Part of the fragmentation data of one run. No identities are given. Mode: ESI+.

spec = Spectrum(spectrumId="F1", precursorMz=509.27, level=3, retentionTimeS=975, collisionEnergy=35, mass=[184.9818, 347.1329, 348.0709, 491.3723], RelativeIntensity=[41, 1000, 154, 99])

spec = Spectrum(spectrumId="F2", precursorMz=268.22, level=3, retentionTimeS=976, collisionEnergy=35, mass=[212.0791, 252.0872], RelativeIntensity=[1000, 66])

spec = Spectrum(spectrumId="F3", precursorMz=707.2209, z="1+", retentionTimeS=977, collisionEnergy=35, mass=[365.2296], RelativeIntensity=[1000])

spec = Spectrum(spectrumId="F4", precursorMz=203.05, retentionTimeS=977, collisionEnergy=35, mass=[113.0072, 126.0365, 127.0691, 129.1490, 131.1218, 132.9988, 138.8576, 142.9401, 158.1784, 159.1237, 161.8546, 175.2286, 183.0668, 185.1089], RelativeIntensity=[245, 26, 37, 30, 93, 74, 21, 436, 57, 22, 49, 44, 72, 1000])

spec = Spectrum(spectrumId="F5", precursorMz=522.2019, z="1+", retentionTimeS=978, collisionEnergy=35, mass=[271.1553, 280.2100, 282.1219, 288.2263, 288.9153, 300.1105, 314.1606, 321.1019, 324.9440, 342.9869, 344.3218, 377.2457, 391.2496, 402.0956, 462.1335, 468.3654, 503.8632, 504.7224], RelativeIntensity=[51, 143, 27, 62, 76, 37, 34, 62, 1000, 62, 50, 111, 33, 52, 54, 54, 361, 761])

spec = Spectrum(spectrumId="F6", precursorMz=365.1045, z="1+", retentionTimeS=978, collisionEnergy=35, mass=[185.0319, 185.8794, 203.0965, 204.1034, 237.0354, 239.0267, 264.1603, 275.1421, 276.1298, 305.2382, 306.2972, 319.9323, 321.2408, 324.9665, 329.8451, 336.1573, 347.2048, 348.2003], RelativeIntensity=[163, 96, 778, 574, 30, 43, 61, 97, 149, 714, 911, 42, 51, 40, 27, 76, 183, 1000])

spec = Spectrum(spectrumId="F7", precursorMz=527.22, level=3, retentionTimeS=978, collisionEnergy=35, mass=[203.0576, 305.2078, 335.3984, 347.1981, 365.1693, 437.1258, 467.2830, 509.5117], RelativeIntensity=[55, 27, 20, 564, 1000, 39, 272, 133])

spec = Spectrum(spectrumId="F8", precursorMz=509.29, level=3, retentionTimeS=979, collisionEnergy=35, mass=[185.1340, 347.1687], RelativeIntensity=[56, 1000])

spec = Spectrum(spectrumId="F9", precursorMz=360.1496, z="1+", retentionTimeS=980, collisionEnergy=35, mass=[162.8910, 288.9091, 324.3839, 325.0356, 341.3302, 342.1669, 342.9225], RelativeIntensity=[42, 28, 151, 1000, 51, 141, 58])

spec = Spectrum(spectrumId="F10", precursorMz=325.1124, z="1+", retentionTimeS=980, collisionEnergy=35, mass=[212.1506, 268.1533, 269.2255, 271.0801, 288.8812], RelativeIntensity=[23, 1000, 241, 26, 142])

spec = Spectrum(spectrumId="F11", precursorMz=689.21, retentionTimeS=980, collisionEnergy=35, mass=[347.1893, 365.2947, 509.2194, 510.2931, 527.3559, 528.2106, 569.3246, 629.3121, 630.3492, 671.2881], RelativeIntensity=[160, 102, 607, 29, 1000, 28, 40, 288, 52, 39])

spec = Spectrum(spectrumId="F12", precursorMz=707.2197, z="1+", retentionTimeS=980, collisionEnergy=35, mass=[365.2294, 451.3885, 646.9384], RelativeIntensity=[1000, 21, 22])

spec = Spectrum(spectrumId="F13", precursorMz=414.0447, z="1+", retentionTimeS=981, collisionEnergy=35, mass=[171.1803, 286.9464, 293.8898, 301.1174, 302.2344, 321.9569, 323.9810, 395.8872], RelativeIntensity=[27, 20, 207, 464, 40, 22, 1000, 294])

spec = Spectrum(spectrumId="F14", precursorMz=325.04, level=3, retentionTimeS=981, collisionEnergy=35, mass=[127.0916, 145.0747, 162.3956, 163.0024, 241.1228, 246.7834, 252.3093, 271.0171, 289.0257, 306.8123], RelativeIntensity=[66, 341, 98, 1000, 125, 67, 29, 794, 655, 139])

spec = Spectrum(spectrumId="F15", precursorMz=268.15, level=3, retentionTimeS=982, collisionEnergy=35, mass=[212.0314, 252.1593], RelativeIntensity=[1000, 55])

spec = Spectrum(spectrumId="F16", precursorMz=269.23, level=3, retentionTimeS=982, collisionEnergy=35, mass=[212.0318, 213.0917, 253.0538], RelativeIntensity=[281, 1000, 96])

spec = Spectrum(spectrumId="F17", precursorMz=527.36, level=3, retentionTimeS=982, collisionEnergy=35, mass=[184.9238, 275.3227, 347.1576, 365.2868, 366.1472, 437.1680, 467.3603, 509.2393], RelativeIntensity=[32, 23, 677, 1000, 25, 89, 539, 145])

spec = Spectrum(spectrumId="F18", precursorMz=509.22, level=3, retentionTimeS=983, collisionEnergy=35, mass=[184.8879, 230.2681, 347.1052, 348.1787, 479.0538], RelativeIntensity=[36, 23, 1000, 90, 33])

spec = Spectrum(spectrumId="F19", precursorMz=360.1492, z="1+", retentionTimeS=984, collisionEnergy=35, mass=[162.8602, 288.8987, 324.8976, 341.0996, 342.0772, 342.8552], RelativeIntensity=[27, 37, 1000, 63, 107, 108])

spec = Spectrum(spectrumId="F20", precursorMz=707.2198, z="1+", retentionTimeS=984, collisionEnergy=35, mass=[365.1659, 670.9882], RelativeIntensity=[1000, 36])

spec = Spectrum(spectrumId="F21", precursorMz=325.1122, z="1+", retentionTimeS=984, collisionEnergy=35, mass=[144.9211, 162.8765, 212.1358, 258.8639, 268.1546, 269.1577, 271.0314, 288.8685, 307.2687], RelativeIntensity=[23, 60, 26, 30, 1000, 470, 66, 283, 28])

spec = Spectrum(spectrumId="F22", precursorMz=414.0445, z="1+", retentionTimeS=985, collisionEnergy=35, mass=[294.2522, 301.0481, 301.9935, 323.9189, 354.3751, 377.9838, 396.0978], RelativeIntensity=[374, 924, 100, 1000, 87, 65, 52])

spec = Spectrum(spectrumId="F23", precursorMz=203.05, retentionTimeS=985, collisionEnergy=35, mass=[111.1378, 112.9810, 142.8673, 157.0876, 160.9712, 172.0706, 173.1026, 175.0029, 185.0297], RelativeIntensity=[37, 490, 157, 49, 108, 40, 38, 50, 1000])

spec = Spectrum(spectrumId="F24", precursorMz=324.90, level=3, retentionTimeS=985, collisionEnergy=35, mass=[96.8559, 98.8755, 127.0205, 144.9050, 162.9650, 228.8819, 253.1427, 270.8690, 288.0321, 288.9161, 306.9713], RelativeIntensity=[279, 93, 101, 384, 1000, 74, 173, 993, 97, 899, 85])

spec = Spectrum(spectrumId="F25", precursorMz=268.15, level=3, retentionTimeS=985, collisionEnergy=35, mass=[212.1075, 252.2029], RelativeIntensity=[1000, 83])

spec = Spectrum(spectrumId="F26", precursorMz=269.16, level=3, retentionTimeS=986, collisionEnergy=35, mass=[119.9345, 166.1610, 212.0510, 213.0746, 253.1280], RelativeIntensity=[67, 68, 854, 1000, 103])

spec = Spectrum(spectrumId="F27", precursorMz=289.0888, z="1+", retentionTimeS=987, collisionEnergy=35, mass=[171.1290, 189.0011, 271.1194, 279.9689], RelativeIntensity=[25, 1000, 549, 81])

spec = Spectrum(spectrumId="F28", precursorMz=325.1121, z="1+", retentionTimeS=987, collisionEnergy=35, mass=[145.0122, 212.1065, 216.7613, 268.1334, 269.2323, 271.0754, 288.9103, 307.2159], RelativeIntensity=[24, 33, 28, 1000, 559, 49, 348, 40])

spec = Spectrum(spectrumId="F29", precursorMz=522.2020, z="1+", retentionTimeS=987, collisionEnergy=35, mass=[179.9904, 279.3042, 288.9094, 323.7462, 324.9206, 342.6932, 371.2993, 376.1118, 384.1412, 395.9690, 405.2789, 411.2421, 431.3340, 469.0428, 486.1252, 486.9749, 503.2778, 504.8029], RelativeIntensity=[37, 37, 99, 34, 1000, 56, 88, 58, 43, 22, 35, 24, 78, 21, 675, 871, 110, 642])

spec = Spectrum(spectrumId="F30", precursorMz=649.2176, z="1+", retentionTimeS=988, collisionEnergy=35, mass=[324.9983, 402.0266, 440.8625, 468.8426, 473.1477, 486.9636, 500.9178, 526.9886, 529.3246, 535.1329, 558.9457, 591.2014, 631.0768], RelativeIntensity=[728, 189, 302, 150, 374, 1000, 189, 153, 276, 228, 330, 323, 132])

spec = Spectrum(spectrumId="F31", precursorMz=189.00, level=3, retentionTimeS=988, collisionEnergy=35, mass=[152.9868], RelativeIntensity=[1000])

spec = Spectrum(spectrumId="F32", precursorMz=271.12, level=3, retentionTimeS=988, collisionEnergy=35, mass=[128.8960, 183.2713, 189.9021, 243.0566, 253.1182], RelativeIntensity=[1000, 138, 775, 220, 123])

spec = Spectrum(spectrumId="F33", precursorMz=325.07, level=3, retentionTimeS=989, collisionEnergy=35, mass=[144.7808, 162.8037, 210.7612, 216.7253, 246.9850, 270.8878, 288.8708], RelativeIntensity=[114, 1000, 35, 41, 23, 180, 280])

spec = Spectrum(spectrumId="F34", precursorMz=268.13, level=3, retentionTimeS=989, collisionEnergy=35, mass=[212.0712, 252.1835], RelativeIntensity=[1000, 62])

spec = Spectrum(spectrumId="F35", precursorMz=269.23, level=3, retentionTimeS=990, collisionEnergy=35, mass=[184.2290, 212.0900, 213.1209, 253.1893], RelativeIntensity=[20, 249, 1000, 51])

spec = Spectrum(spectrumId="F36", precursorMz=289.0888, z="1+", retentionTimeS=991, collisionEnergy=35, mass=[171.0631, 189.0717, 189.8997, 271.0910, 280.1642], RelativeIntensity=[39, 1000, 20, 682, 96])

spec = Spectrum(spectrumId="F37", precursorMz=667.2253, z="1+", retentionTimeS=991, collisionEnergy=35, mass=[315.1650, 325.2675, 365.1729, 387.4059, 408.8057, 429.1678, 486.9200, 489.0046, 527.3320, 549.1691, 607.0377, 629.0596, 631.1251, 648.9728, 655.4399], RelativeIntensity=[49, 263, 45, 126, 80, 229, 205, 66, 1000, 302, 40, 96, 151, 377, 125])

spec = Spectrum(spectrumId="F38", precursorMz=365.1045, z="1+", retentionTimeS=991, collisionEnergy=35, mass=[185.1632, 186.0710, 203.0763, 204.0354, 247.7912, 248.9055, 251.1600, 265.9172, 275.1188, 276.0598, 305.1566, 306.1383, 307.1088, 318.0894, 323.0577, 336.3349, 347.1213, 348.1352], RelativeIntensity=[103, 90, 724, 611, 109, 29, 42, 66, 97, 150, 588, 859, 33, 33, 34, 92, 182, 1000])

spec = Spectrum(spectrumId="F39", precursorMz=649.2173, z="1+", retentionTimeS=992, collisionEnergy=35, mass=[293.8828, 307.1370, 324.8919, 341.0922, 429.1380, 470.4938, 527.4334, 529.4813, 575.0985], RelativeIntensity=[1000, 128, 621, 677, 228, 179, 278, 145, 371])

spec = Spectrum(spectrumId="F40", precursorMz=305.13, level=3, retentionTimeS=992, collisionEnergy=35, mass=[142.9641, 184.9633, 245.0197, 275.0164, 287.0833], RelativeIntensity=[114, 58, 1000, 77, 43])

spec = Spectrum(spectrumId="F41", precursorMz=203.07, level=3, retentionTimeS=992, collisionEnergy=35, mass=[58.0677, 112.8509, 143.0077, 185.0728], RelativeIntensity=[299, 403, 371, 1000])

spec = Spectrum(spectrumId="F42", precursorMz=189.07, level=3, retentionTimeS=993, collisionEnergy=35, mass=[152.6179, 167.3790], RelativeIntensity=[1000, 424])

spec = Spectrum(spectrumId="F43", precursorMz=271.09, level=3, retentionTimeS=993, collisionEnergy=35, mass=[141.1849, 171.0423, 215.0238, 225.1762, 229.0554, 243.1288], RelativeIntensity=[881, 492, 884, 1000, 695, 470])

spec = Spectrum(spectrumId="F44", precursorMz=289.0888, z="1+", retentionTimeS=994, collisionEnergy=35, mass=[189.0059, 271.1506, 280.0945], RelativeIntensity=[1000, 705, 104])

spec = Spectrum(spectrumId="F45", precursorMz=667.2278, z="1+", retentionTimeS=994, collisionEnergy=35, mass=[325.0110, 369.3829, 387.2049, 410.4371, 429.3950, 450.7621, 468.7781, 486.8330, 527.3530, 549.4413, 592.8994, 594.6340, 630.0980, 647.9113, 648.8758], RelativeIntensity=[46, 80, 64, 89, 143, 27, 111, 35, 1000, 54, 310, 49, 164, 25, 349])

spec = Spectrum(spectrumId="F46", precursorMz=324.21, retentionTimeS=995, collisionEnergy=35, mass=[212.1386, 268.0993], RelativeIntensity=[21, 1000])

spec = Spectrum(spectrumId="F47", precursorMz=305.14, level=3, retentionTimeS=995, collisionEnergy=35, mass=[143.0751, 184.9960, 203.1042, 245.1096, 275.2665, 276.9169, 287.1412], RelativeIntensity=[77, 35, 41, 1000, 22, 23, 41])

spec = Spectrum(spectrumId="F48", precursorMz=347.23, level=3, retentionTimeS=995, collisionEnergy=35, mass=[185.0513, 203.0541, 204.2705, 256.5759, 259.2256, 269.2101, 286.9769, 299.1697, 308.7710, 311.4054, 317.2426], RelativeIntensity=[848, 1000, 98, 46, 246, 70, 195, 285, 81, 65, 910])

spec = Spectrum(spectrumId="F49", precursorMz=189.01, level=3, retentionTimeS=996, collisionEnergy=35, mass=[139.9843], RelativeIntensity=[1000])

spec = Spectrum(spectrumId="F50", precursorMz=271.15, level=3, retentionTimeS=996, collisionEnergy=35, mass=[141.2689, 228.8432, 229.8368, 235.0621], RelativeIntensity=[1000, 359, 601, 563])

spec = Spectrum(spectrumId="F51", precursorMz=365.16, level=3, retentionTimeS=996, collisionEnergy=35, mass=[184.8718, 185.5414, 203.0869, 275.1663, 305.1357, 347.1364], RelativeIntensity=[609, 21, 1000, 43, 791, 279])

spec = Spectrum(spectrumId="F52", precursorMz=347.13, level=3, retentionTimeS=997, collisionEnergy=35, mass=[185.0668, 245.1259, 258.2680, 259.2862, 289.3835, 316.9577, 329.1889], RelativeIntensity=[1000, 43, 62, 55, 40, 44, 169])

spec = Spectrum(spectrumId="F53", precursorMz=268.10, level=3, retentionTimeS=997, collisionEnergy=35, mass=[212.0419, 252.1269], RelativeIntensity=[1000, 86])

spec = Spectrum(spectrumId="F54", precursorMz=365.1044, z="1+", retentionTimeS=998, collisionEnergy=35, mass=[184.9906, 203.0741, 275.2231, 305.1931, 335.3055, 347.1358], RelativeIntensity=[142, 731, 159, 1000, 22, 729])

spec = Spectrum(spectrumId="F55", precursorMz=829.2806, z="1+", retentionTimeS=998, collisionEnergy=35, mass=[486.9307, 502.9946, 591.2905, 648.3106, 649.4651, 668.9682, 689.0961, 754.9921], RelativeIntensity=[627, 118, 1000, 330, 365, 148, 491, 193])

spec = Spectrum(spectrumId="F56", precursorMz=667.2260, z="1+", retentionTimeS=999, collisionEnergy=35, mass=[365.0092, 386.7543, 423.3166, 486.7751, 527.3994, 537.9962, 540.7380, 549.0586, 621.1866, 630.8194, 649.1671], RelativeIntensity=[27, 43, 38, 34, 1000, 38, 103, 288, 238, 65, 161])

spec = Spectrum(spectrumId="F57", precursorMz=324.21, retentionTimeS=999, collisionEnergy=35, mass=[212.0465, 268.1229], RelativeIntensity=[29, 1000])

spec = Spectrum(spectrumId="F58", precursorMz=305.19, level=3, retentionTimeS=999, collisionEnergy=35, mass=[143.1986, 185.0089, 245.1413, 275.0609, 286.9726], RelativeIntensity=[29, 64, 1000, 43, 116])

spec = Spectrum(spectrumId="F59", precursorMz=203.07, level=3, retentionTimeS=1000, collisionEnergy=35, mass=[185.0870], RelativeIntensity=[1000])

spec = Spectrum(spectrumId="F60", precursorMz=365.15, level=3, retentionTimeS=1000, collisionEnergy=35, mass=[185.0663, 203.0242, 215.0928, 245.1480, 275.1978, 290.9204, 305.1824, 347.2882], RelativeIntensity=[533, 1000, 124, 34, 176, 36, 668, 177])

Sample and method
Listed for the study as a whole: food metagenome, blank sample
MS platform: LTQ-FT (Thermo Fisher Scientific)
Sample: food: Bread; organism: food metagenome
Data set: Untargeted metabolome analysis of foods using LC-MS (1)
